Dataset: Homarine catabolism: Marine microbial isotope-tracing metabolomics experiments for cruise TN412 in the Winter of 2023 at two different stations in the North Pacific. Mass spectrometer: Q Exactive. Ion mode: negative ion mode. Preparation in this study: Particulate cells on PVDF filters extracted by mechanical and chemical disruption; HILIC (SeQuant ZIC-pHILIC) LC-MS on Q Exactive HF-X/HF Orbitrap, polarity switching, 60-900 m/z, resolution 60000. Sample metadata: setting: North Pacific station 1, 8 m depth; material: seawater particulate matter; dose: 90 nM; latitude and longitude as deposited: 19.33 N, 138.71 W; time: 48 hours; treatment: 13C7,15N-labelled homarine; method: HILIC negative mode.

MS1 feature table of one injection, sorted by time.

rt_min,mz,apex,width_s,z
8.53,79.956,5.9e4,30,-
8.53,146.972,4.4e4,18,-
8.53,283.629,4.2e4,53,-
8.56,109.005,1.1e5,9,-
8.56,114.935,5.3e4,6,-
8.57,61.027,6.6e4,34,-
8.57,222.915,3.2e4,10,-
8.57,293.176,3.1e4,6,-
8.60,186.965,3.4e4,12,-
8.62,199.170,2.9e4,6,-
8.63,91.029,1.4e5,5,-
8.63,129.055,4.6e4,7,-
8.63,226.960,3.5e4,11,-
8.65,154.087,3.6e4,30,-
8.65,336.328,2.8e4,11,-
8.66,96.984,3.8e4,12,-
8.66,417.976,3.3e4,21,-
8.68,167.053,3.8e4,6,-
8.68,123.901,2.5e4,7,-
8.69,114.935,4.3e4,9,-
8.73,155.001,7.5e4,24,-
8.73,96.969,3.3e4,10,-
8.73,164.035,3.0e4,8,-
8.74,61.004,4.9e4,26,-
8.74,99.019,4.4e4,10,-
8.76,80.916,3.6e4,8,-
8.76,119.034,2.8e4,8,-
8.79,61.027,8.3e4,22,-
8.79,184.007,3.3e4,37,-
8.80,173.957,5.2e4,23,-
8.80,180.052,4.7e4,10,-
8.80,400.868,4.0e4,22,-
8.80,129.055,3.8e4,11,-
8.82,114.935,3.3e4,5,-
8.83,214.080,1.8e5,45,-
8.83,199.170,2.9e4,9,-
8.85,377.983,9.2e4,48,-
8.85,87.008,4.0e4,30,-
8.85,101.980,3.8e4,54,-
8.86,118.040,9.4e4,15,-
8.86,110.035,8.2e4,19,-
8.86,146.045,7.7e4,9,-
8.86,148.051,7.2e4,17,-
8.86,138.066,4.8e4,16,-
8.86,125.035,3.2e4,11,-
8.88,134.972,2.5e4,6,-
8.90,95.979,1.5e5,115,-
8.90,103.998,7.9e4,47,-
8.90,121.051,7.9e4,8,-
8.90,171.067,5.9e4,5,-
8.90,114.935,4.0e4,12,-
8.90,79.956,3.7e4,10,-
8.91,132.056,2.2e5,6,-
8.91,105.045,1.1e5,17,-
8.91,157.051,5.0e4,8,-
8.91,61.037,3.8e4,13,-
8.91,211.278,3.2e4,10,-
8.91,137.035,3.0e4,6,-
8.91,96.984,2.8e4,7,-
8.93,91.029,2.2e5,10,-
8.93,68.013,1.4e5,14,-
8.93,92.024,1.3e5,8,-
8.93,82.029,1.2e5,7,-
8.93,82.040,1.2e5,4,-
8.93,272.019,1.0e5,28,-
8.93,159.067,7.3e4,20,-
8.93,150.067,7.2e4,17,-
8.93,107.024,5.0e4,12,-
8.93,111.055,4.7e4,12,-
8.93,293.176,4.3e4,18,-
8.96,99.019,2.9e4,5,-
8.97,156.942,4.8e4,27,-
8.99,361.068,3.1e4,6,-
9.00,214.080,1.6e5,11,-
9.00,130.040,9.8e4,19,-
9.00,171.067,8.0e4,6,-
9.00,122.035,6.4e4,12,-
9.00,133.051,6.3e4,26,-
9.00,147.067,5.7e4,15,-
9.00,72.992,3.7e4,22,-
9.00,226.960,3.6e4,17,-
9.00,161.045,3.5e4,14,-
9.02,101.023,5.1e4,23,-
9.02,72.008,3.5e4,6,-
9.03,170.996,1.0e5,77,-
9.03,131.035,6.4e4,15,-
9.03,317.981,2.9e4,6,-
9.05,277.988,4.2e4,6,-
9.06,172.023,1.1e5,13,-
9.08,108.995,5.6e4,11,-
9.08,106.980,5.2e4,11,-
9.08,146.024,4.8e4,57,-
9.09,212.017,1.1e5,15,-
9.09,133.015,4.5e4,6,-
9.09,212.876,3.0e4,10,-
9.13,214.080,1.5e5,14,-
9.13,96.976,1.0e5,106,-
9.14,122.967,2.2e5,198,-
9.14,79.956,4.5e4,19,-
9.14,61.010,3.7e4,6,-
